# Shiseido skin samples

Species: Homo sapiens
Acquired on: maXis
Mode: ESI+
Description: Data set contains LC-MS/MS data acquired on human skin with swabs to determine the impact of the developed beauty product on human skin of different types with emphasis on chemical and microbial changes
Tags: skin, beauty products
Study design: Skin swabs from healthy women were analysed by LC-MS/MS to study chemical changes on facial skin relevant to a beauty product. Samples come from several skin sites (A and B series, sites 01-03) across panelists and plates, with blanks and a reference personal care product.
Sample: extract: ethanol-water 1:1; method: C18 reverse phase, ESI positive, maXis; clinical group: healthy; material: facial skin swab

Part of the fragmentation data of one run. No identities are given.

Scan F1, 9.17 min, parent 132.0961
[86.0937, 100]

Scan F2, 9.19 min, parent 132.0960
[85.0728, 70]
[86.0989, 100]
[90.5073, 70]

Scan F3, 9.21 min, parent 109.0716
[92.1049, 21]
[100.5152, 100]

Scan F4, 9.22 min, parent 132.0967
[87.4017, 11]
[94.5386, 13]
[99.5105, 78]
[100.5110, 72]
[102.0491, 34]
[108.5183, 100]
[109.5149, 70]
[115.9630, 46]
[117.5174, 9]

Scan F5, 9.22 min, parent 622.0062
[228.9634, 32]
[236.8537, 38]
[247.9927, 32]
[269.9402, 31]
[270.9379, 43]
[287.9365, 63]
[289.9463, 32]
[291.9358, 100]
[301.8378, 47]
[306.1139, 37]
[308.8421, 33]
[331.2139, 41]
[336.8082, 37]
[349.9656, 41]
[455.3610, 33]
[477.9897, 34]
[532.8400, 32]
[606.9483, 36]

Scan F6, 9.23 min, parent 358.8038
[82.9416, 9]
[165.9257, 11]
[190.9014, 100]
[191.9063, 31]
[192.9119, 6]
[208.9142, 36]
[209.9111, 14]
[239.0854, 18]
[240.7312, 7]
[290.9550, 12]
[300.1279, 16]
[318.9869, 14]
[323.2454, 9]
[357.1841, 24]
[357.2177, 20]

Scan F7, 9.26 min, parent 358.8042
[182.0056, 6]
[190.8997, 100]
[191.8975, 31]
[219.0539, 38]
[262.7700, 5]
[274.8813, 13]
[274.9206, 6]
[277.8927, 11]
[312.8250, 27]
[340.2372, 21]
[357.1904, 21]
[357.2236, 20]

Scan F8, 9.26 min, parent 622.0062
[117.0908, 44]
[122.0209, 34]
[196.9754, 48]
[206.9769, 31]
[221.0471, 39]
[227.9943, 43]
[228.9053, 38]
[231.9100, 53]
[267.9478, 100]
[269.9555, 29]
[275.0760, 44]
[288.0019, 46]
[302.9844, 47]
[372.9684, 29]
[386.7483, 52]
[452.9739, 39]
[477.9891, 47]
[494.0063, 42]

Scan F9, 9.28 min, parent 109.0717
[97.0332, 2]
[109.0746, 100]

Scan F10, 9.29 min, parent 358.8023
[157.0826, 19]
[190.9016, 100]
[191.0298, 26]
[191.9054, 17]
[207.0481, 5]
[208.9096, 26]
[285.1210, 23]
[357.1855, 25]

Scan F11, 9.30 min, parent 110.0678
[92.9433, 19]
[99.5114, 52]
[100.5075, 43]
[102.1717, 6]
[108.5165, 100]

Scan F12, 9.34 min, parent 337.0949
[127.0850, 88]
[133.0322, 66]
[162.9041, 57]
[169.0463, 63]
[172.0313, 58]
[175.1339, 84]
[208.9274, 100]
[222.0033, 99]
[275.0686, 16]
[292.1782, 61]
[335.2475, 90]

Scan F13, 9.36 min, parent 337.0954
[135.1129, 100]
[167.9208, 100]
[214.0210, 71]
[224.8659, 20]
[231.8087, 20]
[249.2036, 82]
[282.2207, 96]

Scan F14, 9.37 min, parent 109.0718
[99.0525, 4]
[109.0751, 100]

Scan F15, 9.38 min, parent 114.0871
[89.0021, 3]
[97.0630, 17]
[114.0908, 100]

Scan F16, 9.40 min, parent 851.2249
[223.0600, 32]
[225.0396, 17]
[281.0479, 14]
[285.0079, 32]
[286.0046, 12]
[299.0693, 36]
[301.0635, 17]
[303.0173, 17]
[355.0703, 73]
[359.0294, 30]
[371.1021, 100]
[372.0912, 21]
[373.0836, 20]
[429.0877, 15]
[430.0885, 23]
[445.1236, 41]
[447.1118, 20]
[579.1301, 15]

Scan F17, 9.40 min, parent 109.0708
[99.5109, 26]
[109.0742, 100]

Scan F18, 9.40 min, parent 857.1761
[216.9239, 13]
[295.1085, 11]
[301.0641, 14]
[354.8867, 14]
[356.3560, 11]
[359.0280, 15]
[371.0970, 29]
[375.0952, 27]
[392.8757, 12]
[409.1977, 11]
[431.0897, 11]
[447.1178, 21]
[548.0408, 11]
[658.9244, 17]
[686.4269, 17]
[693.4445, 15]
[835.9432, 12]
[855.1973, 100]

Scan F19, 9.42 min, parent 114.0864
[86.0392, 4]
[114.0898, 100]

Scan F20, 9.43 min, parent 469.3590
[133.0326, 45]
[134.0902, 58]
[283.8387, 61]
[285.8144, 44]
[287.1685, 100]
[310.3062, 93]
[352.7930, 57]
[400.0083, 59]

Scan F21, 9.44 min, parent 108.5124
[108.0834, 100]

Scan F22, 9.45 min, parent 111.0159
[85.0525, 100]
[92.9426, 77]

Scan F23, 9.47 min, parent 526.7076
[80.9453, 18]
[188.0274, 23]
[188.9116, 22]
[190.9013, 100]
[191.9034, 14]
[202.8969, 19]
[208.9072, 68]
[219.0610, 21]
[310.8422, 17]
[320.1628, 19]
[337.1080, 20]
[358.9619, 11]
[359.2220, 18]
[391.7922, 16]
[439.0820, 5]
[442.2888, 22]
[457.1972, 19]

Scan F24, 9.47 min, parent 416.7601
[80.9468, 100]
[203.0425, 21]
[208.9116, 19]
[249.1523, 16]
[302.9505, 25]
[335.3085, 21]
[368.8089, 25]
[383.2575, 16]
[398.9615, 15]
[414.3378, 19]
[415.2054, 19]

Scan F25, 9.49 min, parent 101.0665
[100.0765, 8]
[100.1083, 10]
[101.0710, 100]

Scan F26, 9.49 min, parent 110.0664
[93.0442, 96]
[99.5126, 100]

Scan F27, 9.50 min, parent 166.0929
[83.0568, 30]
[124.0834, 55]
[125.0825, 32]
[150.0841, 5]
[166.0958, 100]

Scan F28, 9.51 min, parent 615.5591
[190.8808, 84]
[237.1814, 84]
[249.1896, 46]
[274.1197, 100]
[285.8219, 61]
[327.1473, 50]
[333.8441, 62]
[371.7513, 68]
[521.3170, 79]
[612.5312, 30]
[612.9922, 51]

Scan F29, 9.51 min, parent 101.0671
[100.0753, 12]
[101.0694, 100]

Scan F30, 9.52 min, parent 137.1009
[85.8720, 10]
[123.0821, 80]
[137.0986, 100]

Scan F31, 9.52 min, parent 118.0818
[118.0663, 28]
[118.0846, 100]

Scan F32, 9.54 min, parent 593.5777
[135.0075, 8]
[184.8859, 10]
[190.9016, 7]
[208.9151, 13]
[226.8984, 10]
[266.7741, 8]
[309.3284, 12]
[310.3104, 100]
[311.3174, 8]
[327.3330, 11]
[422.7764, 11]
[429.1494, 9]
[534.9703, 9]
[546.9962, 11]
[591.3645, 11]
[591.4200, 10]
[591.4620, 7]
[591.5114, 8]

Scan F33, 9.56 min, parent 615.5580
[117.0878, 94]
[209.9337, 65]
[226.9510, 51]
[230.8744, 81]
[277.1504, 100]
[284.8189, 68]
[315.0976, 63]
[337.1041, 76]
[389.2467, 63]
[390.9652, 84]
[448.9793, 74]
[449.2888, 82]
[450.9069, 78]
[468.4964, 83]
[470.3820, 71]
[571.9939, 80]
[572.8333, 57]
[611.9151, 83]

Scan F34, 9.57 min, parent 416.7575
[80.9462, 100]
[82.9415, 26]
[184.8938, 16]
[248.8585, 18]
[268.1755, 9]
[271.8434, 12]
[348.2217, 18]
[363.0047, 4]
[394.7399, 11]
[415.2224, 24]

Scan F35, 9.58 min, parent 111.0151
[99.5178, 54]
[100.5119, 100]
[108.5196, 49]

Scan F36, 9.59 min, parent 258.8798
[90.9745, 100]
[93.1002, 5]
[155.8437, 5]
[187.1470, 18]
[246.7672, 5]
[257.1783, 15]

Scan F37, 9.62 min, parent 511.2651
[135.0024, 26]
[142.9392, 100]
[144.9360, 21]
[178.1029, 21]
[186.9613, 21]
[198.0259, 11]
[231.0690, 18]
[271.2769, 22]
[288.8343, 11]
[301.0887, 15]
[330.8585, 12]
[411.7408, 18]
[418.8309, 18]
[425.0165, 10]
[466.4177, 12]
[469.3746, 18]
[488.9723, 19]
[508.9596, 16]

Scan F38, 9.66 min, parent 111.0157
[100.9574, 100]

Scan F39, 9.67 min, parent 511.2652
[102.0709, 13]
[142.9400, 100]
[144.9324, 9]
[160.9467, 15]
[204.8666, 9]
[254.2513, 29]
[271.2723, 18]
[282.2906, 13]
[299.3034, 15]
[310.3151, 16]
[327.9786, 9]
[336.0623, 9]
[343.0882, 13]
[469.3709, 12]
[470.3769, 9]
[472.9763, 10]
[508.4650, 13]
[509.5028, 20]

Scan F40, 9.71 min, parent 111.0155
[111.0712, 22]
[111.0912, 100]

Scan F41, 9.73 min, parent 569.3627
[142.9393, 25]
[164.9225, 100]
[175.1292, 54]
[190.9440, 33]
[242.9892, 26]
[266.8254, 40]
[282.2738, 24]
[284.8095, 25]
[294.8190, 36]
[294.9370, 26]
[332.9934, 36]
[345.1346, 37]
[362.9900, 25]
[432.0648, 32]
[457.2714, 30]
[509.9267, 30]
[526.9931, 32]
[566.5707, 60]

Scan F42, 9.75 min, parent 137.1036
[137.1061, 100]

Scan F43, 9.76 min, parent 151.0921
[124.0861, 64]
[151.0899, 100]

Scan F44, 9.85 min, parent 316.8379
[80.9469, 100]
[151.0195, 27]
[176.0428, 25]
[190.9004, 21]
[191.0370, 16]
[194.0933, 16]
[297.0346, 7]
[315.1165, 30]
[315.1865, 36]

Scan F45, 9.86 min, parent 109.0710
[108.0805, 15]
[109.0748, 100]

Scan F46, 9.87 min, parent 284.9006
[80.9482, 100]
[90.9751, 41]
[158.0268, 22]
[172.0116, 20]
[216.9201, 27]
[216.9797, 25]
[218.9231, 40]
[261.8958, 15]
[283.2840, 18]

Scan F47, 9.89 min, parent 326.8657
[90.9774, 24]
[158.9632, 100]
[176.9866, 10]
[189.0158, 9]
[190.8979, 12]
[216.9276, 11]
[227.1686, 14]
[258.9304, 7]
[282.1087, 8]
[284.8078, 4]
[305.3703, 4]
[308.9989, 13]
[309.0347, 4]
[325.3277, 11]

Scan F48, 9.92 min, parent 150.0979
[82.9396, 24]
[110.0827, 22]
[111.0904, 15]
[121.0714, 24]
[150.0988, 100]

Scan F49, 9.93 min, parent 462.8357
[90.9725, 22]
[115.9750, 5]
[158.9594, 30]
[226.9474, 100]
[261.1093, 19]
[294.9321, 17]
[325.7856, 15]
[327.1588, 14]

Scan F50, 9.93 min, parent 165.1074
[107.0588, 36]
[109.0359, 18]
[123.0905, 20]
[124.0860, 100]
[125.0801, 21]
[147.1019, 19]
[148.0864, 67]
[149.0870, 24]

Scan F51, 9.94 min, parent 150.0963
[109.0749, 59]
[109.0907, 100]
[110.0846, 88]
[111.0871, 83]
[117.9554, 72]

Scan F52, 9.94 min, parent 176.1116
[134.0934, 21]
[158.9633, 21]
[160.0765, 30]
[160.1132, 13]
[176.1140, 100]

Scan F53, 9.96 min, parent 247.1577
[94.0602, 10]
[96.9343, 9]
[124.0850, 100]
[125.0876, 12]
[165.1036, 6]
[166.1351, 7]
[188.1082, 7]
[189.1124, 7]
[206.1398, 11]
[225.9372, 16]
[228.0788, 7]
[247.1615, 43]

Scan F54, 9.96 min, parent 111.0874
[79.0162, 35]
[88.0027, 12]
[88.0209, 41]
[91.0053, 7]
[97.0080, 46]
[97.0288, 23]
[98.0053, 34]
[98.9590, 13]
[99.0093, 6]
[100.0117, 58]
[100.9539, 6]
[101.0116, 14]
[106.0160, 39]
[107.0116, 27]
[109.0181, 100]
[111.0908, 83]

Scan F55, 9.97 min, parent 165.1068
[76.9311, 100]
[84.9566, 8]
[105.9460, 19]
[107.0591, 33]
[114.9561, 24]
[116.9492, 23]
[117.9585, 61]
[118.9530, 43]
[118.9650, 70]
[119.9535, 28]
[125.0813, 34]
[125.1041, 34]
[125.9870, 35]
[129.9727, 29]
[134.9375, 10]
[135.9654, 32]
[145.9923, 30]
[162.0061, 40]

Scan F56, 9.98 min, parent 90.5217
[79.0165, 52]
[87.0048, 17]
[88.0231, 100]
[88.0747, 3]

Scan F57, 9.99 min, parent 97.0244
[87.0008, 100]

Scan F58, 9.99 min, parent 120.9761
[84.9591, 100]
[100.0294, 4]
[101.0119, 3]
[102.9692, 46]
[120.9801, 26]

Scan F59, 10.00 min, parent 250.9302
[115.9569, 15]
[137.9857, 18]
[143.9779, 15]
[178.9931, 15]
[186.9213, 29]
[194.9467, 16]
[209.9485, 16]
[213.8928, 20]
[214.9147, 60]
[215.8926, 15]
[218.8661, 15]
[222.9457, 28]
[224.9227, 14]
[227.9545, 17]
[232.9308, 100]
[238.9343, 16]
[245.9658, 22]
[247.9601, 14]

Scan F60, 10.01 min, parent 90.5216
[79.0176, 29]
[87.0006, 6]
[88.0221, 100]

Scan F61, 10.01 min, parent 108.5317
[76.9978, 16]
[77.9960, 16]
[87.0020, 62]
[88.0026, 15]
[89.9370, 15]
[89.9626, 22]
[90.9457, 76]
[92.9483, 12]
[95.0114, 28]
[96.0098, 100]
[97.0265, 19]
[97.9569, 16]
[98.0162, 51]
[100.0316, 17]
[100.9375, 13]
[101.0137, 20]
[101.1103, 4]
